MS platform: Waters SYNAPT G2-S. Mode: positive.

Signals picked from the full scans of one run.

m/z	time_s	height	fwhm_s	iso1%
181.086	209	7.8e2	4	-
168.101	209	5.9e2	6	-
160.075	209	3.8e2	7	-
143.073	209	3.6e2	6	-
235.133	210	1.6e3	6	-
360.065	210	7.6e2	6	-
147.044	210	5.8e2	4	-
205.087	210	3.9e2	6	-
158.097	210	3.2e2	7	-
342.054	212	5.2e3	7	16
162.022	212	2.5e3	4	-
385.183	212	9.3e2	5	-
382.048	212	8.2e2	6	-
181.121	212	5.2e2	4	-
215.127	212	4.0e2	8	-
344.241	212	3.8e2	9	-
344.153	212	3.2e2	7	-
271.060	213	1.3e3	6	-
238.144	213	1.2e3	6	-
278.136	213	1.1e3	6	-
374.252	213	5.6e2	5	-
210.149	213	5.2e2	5	-
519.112	214	5.6e3	4	-
256.155	214	4.0e3	4	13
133.101	214	3.6e3	4	-
193.159	214	3.3e3	4	-
211.169	214	3.2e3	4	-
425.152	214	2.7e3	4	18
369.190	214	1.9e3	4	-
119.086	214	1.9e3	4	-
387.200	214	1.5e3	4	-
163.112	214	1.0e3	8	-
181.123	214	7.4e2	5	-
233.152	214	6.8e2	6	-
523.113	214	6.8e2	7	-
440.113	214	6.5e2	4	-
135.117	214	6.2e2	8	-
145.101	214	5.7e2	5	-
121.101	214	4.7e2	7	-
485.178	214	4.5e2	4	-
156.065	214	4.1e2	4	-
511.054	215	3.3e2	11	-
372.238	216	3.2e3	5	23
209.117	216	1.8e3	5	24
179.107	216	1.3e3	5	-
336.025	216	1.3e3	14	-
272.149	216	1.2e3	6	-
254.138	216	1.2e3	5	-
153.091	216	1.0e3	5	-
294.133	216	7.5e2	3	-
151.112	216	7.2e2	7	-
337.019	216	4.7e2	9	-
493.033	217	6.2e2	10	31
207.065	217	4.8e2	6	-
461.107	218	1.2e3	4	-
390.979	218	5.9e2	10	-
207.102	218	4.2e2	13	-
227.072	218	4.0e2	20	-
226.091	218	3.6e2	7	-
277.047	219	5.7e3	20	17
275.092	219	7.1e2	4	-
293.020	219	6.5e2	18	-
199.075	219	5.0e2	16	-
165.054	219	4.9e2	5	-
335.022	220	6.6e3	20	-
339.018	220	8.7e2	11	20
144.992	220	7.8e2	11	-
513.137	220	6.6e2	3	-
433.002	220	6.0e2	6	-
413.995	221	8.2e2	12	-
432.999	221	6.6e2	12	-
221.118	221	5.1e2	13	-
299.029	221	4.6e2	5	-
354.990	221	3.4e2	17	-
239.139	222	1.9e3	5	-
134.096	222	1.6e3	5	-
221.128	222	1.1e3	3	-
263.138	222	7.8e2	7	-
173.132	222	4.2e2	6	-
281.149	223	6.3e3	5	22
303.132	223	3.2e3	4	-
463.218	223	2.0e3	4	-
254.160	223	1.4e3	6	-
176.107	223	1.3e3	5	10
148.112	223	1.1e3	4	-
249.147	223	5.1e2	7	-
255.159	223	3.4e2	10	-
135.117	224	5.6e3	4	8
149.133	224	5.2e3	4	9
153.128	224	4.5e3	4	-
206.154	224	4.4e3	4	13
195.138	224	2.9e3	4	20
235.133	224	2.4e3	4	15
133.101	224	2.2e3	4	-
308.118	224	1.8e3	4	-
293.136	224	1.6e3	4	-
182.082	224	1.3e3	3	-
210.111	224	1.2e3	9	-
159.116	224	9.6e2	4	-
151.112	224	9.4e2	6	-
368.149	224	8.5e2	4	-
257.071	224	8.5e2	10	-
267.121	224	8.4e2	6	-
217.122	224	6.4e2	5	-
267.139	224	6.4e2	10	-
181.086	224	6.4e2	7	-
273.113	224	5.8e2	7	-
189.128	224	5.8e2	6	-
131.086	224	5.7e2	7	-
121.101	224	5.4e2	12	-
406.083	224	5.0e2	4	-
113.986	224	4.7e2	4	-
323.182	224	4.6e2	3	-
290.107	224	4.5e2	4	-
193.123	224	4.4e2	4	-
195.102	224	4.3e2	8	-
299.055	225	6.0e3	5	16
311.142	225	4.2e3	5	-
413.195	225	2.2e3	5	-
226.075	225	1.9e3	5	-
286.107	225	1.3e3	5	-
253.142	225	7.6e2	7	-
147.080	225	7.5e2	5	-
107.085	225	7.1e2	8	-
593.205	225	6.9e2	5	-
251.129	225	5.2e2	10	-
107.049	225	4.2e2	6	-
291.120	225	4.2e2	9	-
209.117	226	2.2e3	6	-
324.042	226	5.4e2	5	-
191.143	226	5.4e2	9	-
251.127	226	4.9e2	8	-
203.110	228	4.8e3	5	-
507.111	228	3.3e3	5	-
125.096	228	3.3e3	5	7
220.137	228	1.6e3	5	-
143.106	228	1.2e3	5	-
396.170	228	7.2e2	6	-
209.154	228	5.8e2	5	-
242.119	228	5.7e2	5	-
374.254	228	5.4e2	7	-
216.141	228	4.1e2	4	-
397.184	228	3.9e2	7	-
357.004	228	3.5e2	21	-
221.154	228	3.4e2	21	-
238.144	229	9.1e2	6	-
113.964	229	5.6e2	19	-
353.032	229	3.6e2	18	-
473.229	229	3.2e2	4	-
251.164	230	2.0e3	5	-
291.157	230	1.2e3	3	-
156.066	230	9.1e2	6	-
163.112	230	8.6e2	13	-
167.070	231	3.2e3	4	-
121.065	231	2.5e3	4	-
249.074	231	2.1e3	4	-
463.216	231	1.4e3	4	-
376.269	231	1.3e3	5	-
233.154	231	1.2e3	4	-
215.143	231	5.8e2	8	-
343.222	231	5.5e2	5	-
247.133	232	1.1e3	4	-
265.143	232	1.1e3	4	-
477.099	232	7.4e2	6	-
370.223	232	6.1e2	4	-
286.079	232	5.0e2	22	-
257.083	232	4.6e2	23	-
511.055	232	4.4e2	7	-
245.118	232	4.0e2	8	-
357.213	232	3.8e2	9	-
187.148	232	3.7e2	6	-
229.143	232	3.2e2	12	-
266.139	233	3.8e3	5	-
416.263	233	1.5e3	4	-
337.037	233	1.3e3	16	-
149.096	233	9.5e2	7	-
477.105	233	7.7e2	5	-
191.107	233	5.9e2	8	-
398.254	233	4.9e2	5	-
344.242	233	3.2e2	9	-
516.248	234	1.8e3	6	31
277.601	234	3.4e2	5	-
307.058	235	4.8e2	18	-
257.080	235	3.4e2	13	-
285.076	236	2.5e3	25	-
395.163	236	1.0e3	5	-
144.992	236	6.9e2	27	-
461.108	238	8.6e2	7	-
485.120	238	7.3e2	7	-
297.146	238	6.3e2	10	-
249.149	238	4.4e2	10	-
280.096	238	3.8e2	25	-
357.090	239	6.3e2	10	-
137.060	239	4.6e2	10	-
371.167	239	3.6e2	7	-
130.049	239	3.5e2	7	-
164.107	240	4.3e3	7	14
272.059	240	1.8e3	4	-
328.121	240	9.0e2	4	-
511.115	241	1.2e3	5	-
